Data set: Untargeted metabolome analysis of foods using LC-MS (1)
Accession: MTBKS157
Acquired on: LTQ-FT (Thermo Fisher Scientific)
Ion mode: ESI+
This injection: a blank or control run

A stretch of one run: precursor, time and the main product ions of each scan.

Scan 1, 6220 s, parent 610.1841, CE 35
355.052|100%; 356.149|63%; 267.168|18%; 281.182|17%; 221.155|10%; 415.195|10%; 593.539|9%; 534.865|8%; 577.148|8%; 371.143|7%; 592.593|6%; 268.098|6%; 578.305|5%; 309.382|5%; 204.934|4%; 550.337|4%; 180.156|3%

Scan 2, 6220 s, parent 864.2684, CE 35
743.261|100%; 847.339|70%; 814.893|60%; 354.982|24%; 611.355|20%; 477.460|19%; 281.084|18%; 786.617|17%; 680.374|16%; 264.869|13%; 796.551|10%; 297.073|9%; 733.247|9%; 505.211|8%; 381.470|8%; 507.470|8%; 830.434|8%; 688.789|8%

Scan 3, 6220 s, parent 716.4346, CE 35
699.207|100%; 437.017|31%; 655.541|23%; 428.999|22%; 505.087|18%; 611.363|18%; 612.474|18%; 570.573|14%; 595.558|12%; 353.176|10%; 565.165|10%; 567.404|9%; 373.244|8%; 211.051|8%; 684.225|7%; 685.889|7%; 453.428|7%; 422.059|6%

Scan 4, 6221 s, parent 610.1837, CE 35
355.122|100%; 267.026|19%; 592.658|7%; 576.985|6%; 281.223|5%; 265.253|4%; 251.081|4%; 221.223|3%; 415.172|3%

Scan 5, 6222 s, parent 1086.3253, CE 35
1070.318|100%; 952.131|69%; 1038.879|62%; 594.952|24%; 672.207|22%

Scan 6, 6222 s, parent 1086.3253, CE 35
325.035|100%; 787.611|88%; 478.931|79%; 744.178|71%; 341.224|59%; 355.142|58%; 803.884|56%; 445.067|56%; 1052.516|46%; 903.465|43%; 836.772|37%; 990.771|35%; 888.959|32%; 344.221|32%; 800.142|31%; 935.109|31%; 719.616|29%; 429.070|20%

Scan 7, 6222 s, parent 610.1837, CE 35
355.146|100%; 356.104|95%; 267.784|11%; 222.062|9%; 580.189|8%; 567.339|8%; 266.829|7%; 363.396|7%; 593.671|7%; 240.996|6%; 282.142|6%; 221.048|6%; 578.357|6%; 561.475|6%; 562.418|6%; 370.704|5%; 438.244|5%; 465.434|5%

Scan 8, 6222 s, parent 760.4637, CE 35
743.391|100%; 639.242|40%; 715.610|13%; 742.100|13%; 503.511|12%; 281.340|11%; 699.237|7%; 713.837|5%; 537.666|5%; 265.018|5%; 505.518|5%; 649.673|5%; 477.359|5%; 417.341|4%; 447.311|4%; 610.975|4%; 460.408|3%; 461.267|3%

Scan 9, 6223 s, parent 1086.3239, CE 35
764.235|100%; 429.008|79%; 831.506|53%; 807.192|42%; 888.695|39%; 1039.854|37%; 1011.821|36%; 1036.044|32%; 341.215|31%; 931.603|28%; 1069.353|25%; 737.469|21%; 358.973|18%; 1068.283|17%; 852.372|15%

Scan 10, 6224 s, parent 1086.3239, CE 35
1069.842|100%; 705.520|55%; 933.343|50%; 952.650|32%; 444.831|32%; 493.386|29%; 355.402|28%; 832.404|23%; 964.620|12%; 801.629|12%; 951.106|10%

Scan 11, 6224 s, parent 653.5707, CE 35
605.164|100%; 383.328|98%; 384.445|85%; 535.431|80%; 637.594|69%; 355.280|68%; 636.442|67%; 430.447|49%; 390.651|46%; 584.584|43%; 319.273|41%; 371.067|41%; 296.278|41%; 635.433|40%; 583.238|40%; 411.445|38%; 524.831|38%; 373.304|36%

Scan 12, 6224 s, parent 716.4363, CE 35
699.269|100%; 595.246|20%; 698.254|6%; 655.457|5%; 567.251|5%; 359.329|4%; 671.434|4%; 444.921|4%; 373.289|4%; 315.179|3%

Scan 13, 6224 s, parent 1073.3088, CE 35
791.695|100%; 1024.066|80%; 1026.778|67%; 985.848|59%; 960.048|54%; 1023.196|37%; 941.128|37%; 1056.758|35%; 615.643|32%; 1043.299|30%; 341.099|28%; 925.154|26%

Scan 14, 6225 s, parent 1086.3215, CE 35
355.082|100%; 1068.803|68%; 1049.853|58%; 1009.441|54%; 429.180|48%; 803.689|40%; 853.744|31%; 1020.706|28%; 735.265|28%; 532.302|25%; 954.167|25%; 502.981|21%; 925.949|16%; 999.710|14%; 964.300|10%; 574.317|8%; 1036.484|6%

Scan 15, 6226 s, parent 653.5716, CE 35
587.373|100%; 371.068|84%; 529.652|53%; 237.126|52%

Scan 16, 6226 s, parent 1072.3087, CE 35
1006.079|100%; 1037.625|65%; 1047.209|35%; 964.206|32%; 995.427|26%; 999.624|21%; 833.619|19%; 1042.326|18%; 1036.235|18%; 834.562|16%; 773.460|14%; 855.551|13%; 817.739|11%; 776.088|9%; 991.394|8%; 966.966|8%; 939.004|7%

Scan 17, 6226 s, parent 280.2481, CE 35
249.079|100%; 265.199|7%; 205.901|3%

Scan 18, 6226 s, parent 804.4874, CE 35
787.673|100%; 787.001|53%; 786.215|36%; 775.819|33%; 759.813|25%; 401.445|25%; 683.277|23%; 463.349|23%; 265.047|21%; 373.179|20%; 743.906|20%; 567.366|16%; 773.020|13%; 730.638|13%; 485.004|12%; 333.335|12%; 527.691|11%; 315.108|9%

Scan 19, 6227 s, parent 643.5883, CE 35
627.002|100%; 523.158|36%; 595.307|30%; 577.480|28%; 419.175|23%; 509.232|21%; 267.755|15%; 613.131|14%; 566.876|13%; 395.141|10%; 508.459|10%; 316.927|10%; 198.920|10%; 531.386|10%; 295.357|9%; 496.314|7%; 501.077|6%; 530.036|6%

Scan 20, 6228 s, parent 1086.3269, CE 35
1034.824|100%; 357.228|71%; 356.350|66%; 1012.140|65%; 900.330|64%; 781.915|58%; 1029.249|56%; 1057.750|55%; 1069.935|50%; 811.927|42%; 1039.854|42%; 504.871|39%; 355.230|36%; 1038.627|34%; 818.829|30%; 343.182|30%; 327.332|26%; 446.059|23%

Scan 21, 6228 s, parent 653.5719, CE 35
636.746|100%; 383.257|29%; 355.015|22%; 266.300|19%; 446.990|19%; 605.406|18%; 214.060|17%; 618.870|13%; 289.272|13%; 551.494|12%; 387.458|12%; 325.277|11%; 319.289|11%; 265.210|11%; 577.688|9%; 621.190|8%; 314.110|8%; 287.115|8%

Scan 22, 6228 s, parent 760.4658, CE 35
743.286|100%; 639.281|26%; 373.316|20%; 417.120|8%; 725.120|8%; 699.488|7%; 595.023|6%; 225.238|6%; 655.366|5%; 611.021|5%; 329.357|5%; 731.666|5%; 243.271|4%; 680.780|4%; 597.120|4%; 505.147|4%; 431.119|3%; 702.903|3%

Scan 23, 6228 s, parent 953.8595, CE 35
936.069|100%; 953.847|92%; 893.699|49%; 478.421|47%; 703.196|33%; 897.515|27%; 938.029|23%; 832.301|21%; 831.649|16%; 656.479|15%; 397.136|15%; 640.446|11%; 330.285|10%; 506.055|9%; 831.026|7%; 345.053|6%; 776.262|6%

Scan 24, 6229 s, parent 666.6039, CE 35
492.466|100%; 513.414|61%; 648.544|43%; 220.977|35%; 596.635|31%; 421.285|29%

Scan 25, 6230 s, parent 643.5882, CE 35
627.195|100%; 292.955|60%; 331.124|48%; 295.020|43%; 225.188|40%; 324.914|33%; 595.002|27%; 609.034|26%; 396.331|24%; 562.998|24%; 492.697|21%; 522.809|20%; 309.013|17%; 523.572|14%; 386.658|14%; 354.765|13%; 613.517|13%; 374.058|13%

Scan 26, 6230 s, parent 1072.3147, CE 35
1040.469|100%; 1011.706|62%

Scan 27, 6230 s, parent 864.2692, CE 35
847.160|100%; 371.014|50%; 800.515|44%; 743.646|40%; 814.854|26%; 355.059|24%; 559.056|19%; 810.355|16%; 817.303|15%

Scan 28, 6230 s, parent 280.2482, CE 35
249.032|100%; 262.273|5%

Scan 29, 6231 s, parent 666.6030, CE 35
648.107|100%; 648.894|79%; 401.294|55%; 474.377|31%; 649.512|29%; 472.965|29%; 572.599|27%; 635.734|26%; 267.275|22%; 603.576|13%; 596.395|13%; 482.370|12%; 254.093|10%; 317.089|10%; 416.942|9%; 502.462|7%

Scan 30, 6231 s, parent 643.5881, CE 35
627.264|100%; 449.042|24%; 509.431|16%; 354.375|13%; 523.729|11%; 487.027|10%; 613.676|9%; 406.407|8%; 559.723|7%; 212.990|7%; 462.511|7%; 594.775|7%; 243.166|7%; 397.430|6%; 556.616|5%; 595.754|5%; 535.666|5%; 523.047|5%

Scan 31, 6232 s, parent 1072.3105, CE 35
930.495|100%; 492.162|75%; 989.022|58%; 1056.961|54%; 1024.823|43%; 725.400|31%; 803.822|24%; 944.914|22%; 1056.093|19%

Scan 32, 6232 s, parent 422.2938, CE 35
391.090|100%; 372.961|51%; 355.212|40%; 404.369|39%; 281.240|26%; 265.214|25%; 235.224|23%; 225.112|20%; 377.175|19%; 132.843|19%; 339.216|17%; 337.240|16%; 359.223|14%; 305.264|14%; 223.167|13%; 185.139|13%; 256.992|13%; 299.243|12%

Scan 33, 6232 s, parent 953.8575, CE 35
786.331|100%; 727.917|91%; 464.431|72%; 904.792|64%; 936.538|57%; 598.871|53%; 553.048|47%; 726.153|43%; 603.135|40%; 305.152|32%; 356.410|30%

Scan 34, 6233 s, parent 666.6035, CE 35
599.386|100%; 309.321|63%; 625.364|56%; 489.910|49%; 581.634|48%; 557.715|40%; 648.445|23%; 560.313|22%; 635.178|18%; 610.784|12%; 649.742|11%; 468.912|10%

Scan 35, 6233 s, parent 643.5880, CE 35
529.515|100%; 467.837|82%; 281.305|66%; 612.409|61%; 625.623|61%; 402.145|54%; 536.792|40%; 527.652|38%; 626.395|31%; 314.815|29%; 554.480|27%; 537.621|23%; 611.722|22%; 557.179|20%; 576.174|20%; 267.223|18%; 320.313|17%; 355.261|16%

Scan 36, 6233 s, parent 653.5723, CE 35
383.283|100%; 389.293|92%; 585.515|47%; 635.199|44%; 257.111|39%; 569.546|29%; 436.525|27%; 471.818|25%; 625.744|24%; 599.637|22%; 604.232|19%; 359.397|16%; 265.024|15%; 354.925|14%; 317.185|13%; 270.993|11%; 342.356|11%; 374.784|10%

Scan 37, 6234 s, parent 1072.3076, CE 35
654.893|100%; 1055.817|76%; 540.339|65%; 1056.738|58%; 827.754|47%; 1007.008|46%; 769.935|44%; 784.619|42%; 929.495|38%; 840.420|33%; 1057.708|30%; 745.219|24%; 445.364|18%; 529.407|14%; 333.220|14%

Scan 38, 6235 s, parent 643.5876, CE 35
625.745|100%; 508.116|75%; 612.321|61%; 575.978|55%; 626.396|49%; 371.414|45%; 403.301|45%; 552.106|31%; 566.617|25%; 585.576|23%; 615.723|20%; 436.005|19%; 421.492|19%; 204.875|19%; 568.048|19%; 503.013|17%; 496.833|10%; 641.444|9%

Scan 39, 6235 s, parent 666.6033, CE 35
649.558|100%; 618.602|64%; 399.164|46%; 308.748|46%; 456.245|38%; 434.493|37%; 431.396|32%; 416.659|29%; 623.191|26%; 415.063|26%; 451.406|25%; 650.222|25%; 539.556|24%; 596.773|21%; 436.986|20%; 610.161|18%; 617.246|17%; 597.425|17%

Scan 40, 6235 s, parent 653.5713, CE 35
383.213|100%; 635.725|48%; 402.177|43%; 215.142|30%; 604.466|27%; 407.178|23%; 465.484|23%; 353.085|22%; 595.510|22%; 617.292|19%; 242.948|18%; 369.246|17%; 202.920|16%; 592.875|13%; 571.590|13%; 200.962|13%; 349.212|13%; 439.351|13%

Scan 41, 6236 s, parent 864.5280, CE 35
847.365|100%; 354.977|66%; 743.350|38%; 503.172|24%; 609.581|21%; 559.533|19%; 790.439|18%; 371.152|15%; 804.867|14%; 740.857|13%; 639.149|9%; 328.759|9%; 340.942|9%; 800.423|8%; 297.055|8%; 775.581|7%; 357.130|5%; 445.098|5%

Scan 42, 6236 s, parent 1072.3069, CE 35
867.323|100%; 946.058|64%; 995.735|43%; 531.733|39%; 985.545|32%; 318.132|23%; 984.677|23%; 661.807|16%

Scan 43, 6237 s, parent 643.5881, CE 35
626.268|100%; 294.274|62%; 598.406|60%; 594.937|51%; 612.305|51%; 464.473|50%; 499.384|43%; 508.238|41%; 337.055|28%; 281.002|28%; 251.041|22%

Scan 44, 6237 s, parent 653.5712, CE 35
485.306|100%; 604.263|77%; 359.136|48%; 401.065|48%; 311.055|47%; 574.213|35%; 174.056|30%; 480.325|27%; 483.126|27%; 201.080|26%; 635.354|20%; 430.686|17%; 473.132|12%

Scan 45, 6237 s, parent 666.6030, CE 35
594.296|100%; 298.127|67%; 650.834|62%; 649.656|34%; 618.394|32%; 623.902|18%

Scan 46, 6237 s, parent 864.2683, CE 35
847.240|100%; 743.466|27%; 354.900|26%; 477.003|21%; 445.071|17%; 832.094|16%; 375.147|12%; 727.500|10%; 803.518|10%; 325.211|9%; 772.400|8%; 280.877|8%; 675.531|7%; 795.660|7%; 636.909|7%; 641.504|6%; 622.631|6%; 836.181|6%

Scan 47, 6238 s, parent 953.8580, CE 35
936.531|100%; 935.926|96%; 308.915|51%; 893.990|47%; 908.677|29%; 767.705|28%; 909.529|26%; 594.358|25%; 744.557|15%; 919.709|15%; 636.660|13%; 720.841|13%; 831.866|12%; 873.851|10%; 507.187|10%; 581.662|10%; 771.559|6%

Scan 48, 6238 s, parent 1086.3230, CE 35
356.030|100%; 359.145|96%; 1020.325|85%; 342.093|69%; 536.896|27%; 504.343|26%; 940.569|18%

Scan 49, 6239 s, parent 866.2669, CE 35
848.301|100%; 744.368|88%; 267.139|40%; 429.245|38%; 768.274|35%; 491.267|30%; 656.976|29%; 330.035|25%; 849.377|24%; 329.073|24%; 816.634|18%; 430.226|18%; 752.757|17%; 712.583|16%; 299.171|16%; 249.164|15%; 830.412|15%; 807.049|14%

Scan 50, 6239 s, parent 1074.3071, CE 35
882.682|100%; 732.509|77%; 561.205|63%; 942.647|44%; 1007.296|33%; 1043.732|30%

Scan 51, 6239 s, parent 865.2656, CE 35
847.196|100%; 848.245|39%; 743.405|17%; 815.504|13%; 445.068|11%; 830.864|11%; 639.273|8%; 640.370|8%; 519.158|7%; 354.873|7%; 485.459|6%; 741.357|5%; 356.113|5%; 715.274|5%; 331.138|5%; 519.946|5%; 797.638|5%; 727.476|4%

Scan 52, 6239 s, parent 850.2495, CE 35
832.212|100%; 782.566|36%; 445.216|33%; 750.338|21%; 645.415|19%; 490.343|16%; 789.626|15%; 501.580|14%; 700.268|12%; 659.536|12%; 791.712|12%; 415.386|11%; 761.755|11%; 788.361|11%; 499.511|10%; 800.718|9%; 329.241|8%; 496.474|7%

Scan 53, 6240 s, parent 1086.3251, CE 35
1037.976|100%; 578.068|25%; 600.420|22%; 355.149|19%

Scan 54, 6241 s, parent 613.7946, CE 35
596.265|100%; 537.301|29%; 550.507|24%; 257.712|22%; 356.170|20%; 345.118|18%; 357.347|18%; 463.182|14%; 423.214|9%; 355.192|8%; 346.260|7%; 412.110|7%; 540.246|7%; 582.702|7%; 596.985|7%; 520.191|6%; 267.295|6%; 372.749|4%

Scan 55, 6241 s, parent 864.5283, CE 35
444.955|100%; 371.093|94%; 743.199|84%; 847.068|80%; 355.117|76%; 452.267|49%; 477.220|36%; 796.129|36%; 353.352|33%; 576.909|33%; 502.851|30%; 523.260|30%; 281.054|28%; 621.284|28%; 429.060|24%; 835.422|23%; 249.097|23%; 805.926|20%

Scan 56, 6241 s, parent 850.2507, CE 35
832.499|100%; 782.886|26%; 374.233|19%; 314.041|19%; 783.633|16%; 787.730|14%; 407.068|13%; 805.555|12%; 728.392|12%; 312.042|12%; 549.646|12%; 415.293|11%; 505.064|9%; 834.603|8%; 818.697|7%; 761.625|7%; 803.704|7%; 506.563|7%

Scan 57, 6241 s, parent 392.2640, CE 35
361.132|100%; 144.948|91%; 374.161|75%; 342.745|35%; 288.971|23%; 193.218|22%; 137.164|18%; 184.942|17%; 345.325|17%; 279.963|16%; 179.064|15%; 165.156|15%; 213.205|14%; 214.074|11%; 339.297|11%; 328.670|11%; 205.119|10%; 209.222|10%

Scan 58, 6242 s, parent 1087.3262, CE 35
875.036|100%; 355.143|81%

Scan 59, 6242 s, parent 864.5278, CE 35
847.142|100%; 743.256|70%; 355.253|41%; 815.608|37%; 370.962|33%; 699.061|26%; 341.112|24%; 281.068|20%; 549.388|20%; 329.349|18%; 805.735|18%; 819.510|18%; 846.518|17%; 703.671|16%; 373.250|16%; 502.703|15%; 814.845|15%; 556.433|13%

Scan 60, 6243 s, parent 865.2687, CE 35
847.154|100%; 743.579|82%; 355.319|46%; 848.307|45%; 744.425|29%; 521.264|28%; 797.782|23%; 309.374|23%; 446.171|19%; 535.443|19%; 639.264|18%; 328.887|17%; 803.559|15%; 640.227|12%; 653.220|10%; 549.142|9%; 755.841|8%; 657.904|7%
